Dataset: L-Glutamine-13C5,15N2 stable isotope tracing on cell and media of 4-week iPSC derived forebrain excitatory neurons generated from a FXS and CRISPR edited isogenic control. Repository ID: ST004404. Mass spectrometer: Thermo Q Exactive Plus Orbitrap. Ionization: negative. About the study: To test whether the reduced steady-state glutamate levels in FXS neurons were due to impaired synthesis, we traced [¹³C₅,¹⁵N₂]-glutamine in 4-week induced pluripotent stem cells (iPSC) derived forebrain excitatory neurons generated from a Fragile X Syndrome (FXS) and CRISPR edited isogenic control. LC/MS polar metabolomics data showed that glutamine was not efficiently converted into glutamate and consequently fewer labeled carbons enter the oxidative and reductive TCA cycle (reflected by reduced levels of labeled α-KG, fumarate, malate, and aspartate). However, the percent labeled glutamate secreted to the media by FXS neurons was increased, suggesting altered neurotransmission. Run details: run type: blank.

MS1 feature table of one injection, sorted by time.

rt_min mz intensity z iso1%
16.28 231.063 7.9e4 - -
16.28 287.127 7.5e4 - -
16.28 228.052 7.5e4 - -
16.28 263.105 6.9e4 - -
16.30 352.894 9.0e4 1 7
16.33 195.905 4.9e5 - -
16.33 196.903 1.3e5 - -
16.35 192.911 1.6e5 - -
16.35 236.079 7.0e4 - -
16.35 247.084 6.8e4 - -
16.35 238.084 6.3e4 - -
16.38 117.020 4.4e5 - -
16.38 186.067 1.1e5 - -
16.38 92.013 1.1e5 - -
16.38 216.052 9.9e4 - -
16.38 192.088 9.6e4 - -
16.38 204.052 9.5e4 - -
16.38 188.065 8.6e4 - -
16.38 106.048 8.2e4 - -
16.38 188.082 8.0e4 - -
16.38 131.060 7.9e4 - -
16.38 204.077 7.6e4 - -
16.38 201.041 7.1e4 - -
16.38 122.054 6.7e4 - -
16.40 310.878 8.6e4 - -
16.40 350.870 8.2e4 - -
16.40 208.072 8.1e4 - -
16.40 187.081 6.6e4 - -
16.40 226.110 6.4e4 - -
16.40 273.883 6.4e4 - -
16.42 303.903 7.1e4 - -
16.42 228.052 6.6e4 - -
16.45 416.842 7.8e4 - -
16.47 368.384 6.4e4 - -
